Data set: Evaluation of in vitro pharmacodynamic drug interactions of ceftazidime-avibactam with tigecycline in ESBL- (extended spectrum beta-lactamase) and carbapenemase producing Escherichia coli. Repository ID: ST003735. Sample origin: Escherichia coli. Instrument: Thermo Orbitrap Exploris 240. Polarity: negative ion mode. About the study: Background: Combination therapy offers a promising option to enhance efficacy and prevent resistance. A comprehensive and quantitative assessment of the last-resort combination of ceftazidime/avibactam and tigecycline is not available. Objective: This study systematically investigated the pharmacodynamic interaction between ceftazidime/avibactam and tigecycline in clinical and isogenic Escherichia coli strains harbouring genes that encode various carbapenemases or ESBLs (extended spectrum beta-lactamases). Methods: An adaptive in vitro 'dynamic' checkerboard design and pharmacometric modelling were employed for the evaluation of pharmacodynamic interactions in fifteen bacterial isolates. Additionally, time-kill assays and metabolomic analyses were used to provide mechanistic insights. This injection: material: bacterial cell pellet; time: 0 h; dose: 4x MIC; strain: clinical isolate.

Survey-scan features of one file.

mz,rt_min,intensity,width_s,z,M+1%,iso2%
315.0756,0.68,2.0e5,7,-,-,-
443.2478,0.68,2.0e5,3,-,-,-
166.0406,0.68,1.9e5,4,-,-,-
713.5509,0.68,1.7e5,3,-,-,-
477.4680,0.68,1.7e5,4,-,-,-
680.5397,0.68,1.6e5,3,1,51,-
463.4522,0.68,1.5e5,4,-,-,-
555.5361,0.68,1.4e5,3,-,-,-
471.4058,0.68,1.4e5,4,-,-,-
519.5145,0.68,1.4e5,2,-,-,-
527.4682,0.68,1.3e5,4,-,-,-
609.5215,0.68,1.2e5,3,-,-,-
441.3953,0.68,1.2e5,4,-,-,-
505.4992,0.68,1.2e5,4,-,-,-
527.5044,0.68,1.1e5,2,-,-,-
599.4898,0.68,1.1e5,4,-,-,-
459.4057,0.68,1.0e5,4,-,-,-
597.4734,0.68,9.5e4,3,-,-,-
513.4527,0.68,9.2e4,2,-,-,-
765.6192,0.68,9.1e4,2,-,-,-
543.4640,0.68,8.1e4,3,-,-,-
451.4523,0.69,1.8e6,6,1,35,-
727.5662,0.69,1.2e6,4,1,53,16
449.4367,0.69,1.1e6,5,1,37,-
465.4679,0.69,1.0e6,5,1,32,-
507.5147,0.69,6.9e5,4,1,36,-
351.3272,0.69,5.6e5,6,-,-,-
396.2185,0.69,5.4e5,6,1,32,-
310.2753,0.69,4.5e5,4,-,-,-
549.5615,0.69,4.3e5,5,1,45,-
619.6396,0.69,3.8e5,4,-,-,-
575.5770,0.69,3.6e5,4,1,51,-
591.6084,0.69,3.6e5,4,1,31,-
428.3749,0.69,3.4e5,4,-,-,-
393.3745,0.69,3.2e5,5,-,-,-
403.2352,0.69,3.2e5,7,-,-,-
437.4366,0.69,2.8e5,4,-,-,-
91.0221,0.69,2.5e5,4,-,-,-
507.4783,0.69,1.9e5,4,-,-,-
471.4421,0.69,1.8e5,4,-,-,-
387.3487,0.69,1.8e5,2,-,-,-
539.4795,0.69,1.7e5,4,-,-,-
429.3952,0.69,1.5e5,3,-,-,-
443.4108,0.69,1.3e5,4,-,-,-
549.5253,0.69,1.3e5,3,-,-,-
487.4371,0.69,1.2e5,4,-,-,-
445.3539,0.69,1.2e5,3,-,-,-
521.5301,0.69,1.1e5,3,-,-,-
296.2594,0.69,1.1e5,4,-,-,-
499.4006,0.69,9.6e4,3,-,-,-
563.5519,0.69,9.4e4,2,-,-,-
639.5221,0.69,9.0e4,3,-,-,-
242.1763,0.70,1.6e6,6,1,14,-
157.1235,0.70,1.1e6,7,-,-,-
171.0678,0.70,5.1e5,3,-,-,-
233.1912,0.70,4.0e5,5,-,-,-
395.3900,0.70,3.7e5,6,-,-,-
351.2333,0.70,3.6e5,4,-,-,-
401.3278,0.70,3.5e5,6,-,-,-
379.3586,0.70,3.3e5,5,-,-,-
423.3848,0.70,3.2e5,7,-,-,-
381.2477,0.70,2.8e5,5,-,-,-
465.4316,0.70,2.6e5,5,-,-,-
443.3745,0.70,2.2e5,5,-,-,-
633.6547,0.70,1.9e5,4,1,44,-
661.6860,0.70,1.7e5,4,-,-,-
513.4887,0.70,1.6e5,4,-,-,-
442.3904,0.70,1.6e5,4,-,-,-
479.4838,0.70,1.4e5,3,-,-,-
429.3586,0.70,1.3e5,3,-,-,-
412.3799,0.70,1.2e5,4,-,-,-
60.0181,0.70,1.2e5,9,-,-,-
121.0296,0.70,1.0e5,6,-,-,-
381.3744,0.71,1.9e6,6,1,27,-
250.1450,0.71,1.7e6,4,1,17,-
423.4212,0.71,1.1e6,6,1,34,-
419.2302,0.71,1.1e6,7,1,19,-
109.0408,0.71,4.0e5,3,-,-,-
408.2065,0.71,3.1e5,6,-,-,-
372.3125,0.71,3.1e5,6,-,-,-
387.2758,0.71,2.6e5,9,-,-,-
408.2144,0.71,2.4e5,4,-,-,-
338.3148,0.71,2.3e5,6,-,-,-
386.3281,0.71,2.3e5,3,-,-,-
481.3325,0.71,2.2e5,3,-,-,-
426.3595,0.71,2.2e5,4,-,-,-
314.0777,0.71,2.1e5,6,-,-,-
359.3171,0.71,2.1e5,4,-,-,-
396.3488,0.71,1.9e5,4,-,-,-
343.3222,0.71,1.9e5,3,-,-,-
410.3281,0.71,1.8e5,4,-,-,-
617.6235,0.71,1.8e5,4,-,-,-
459.3693,0.71,1.6e5,3,-,-,-
395.2629,0.71,1.5e5,4,-,-,-
138.0674,0.71,1.4e5,11,-,-,-
400.3435,0.71,1.3e5,3,-,-,-
675.7021,0.71,1.2e5,2,-,-,-
399.3484,0.71,1.1e5,4,-,-,-
399.3121,0.71,1.1e5,4,-,-,-
659.6710,0.71,1.1e5,2,-,-,-
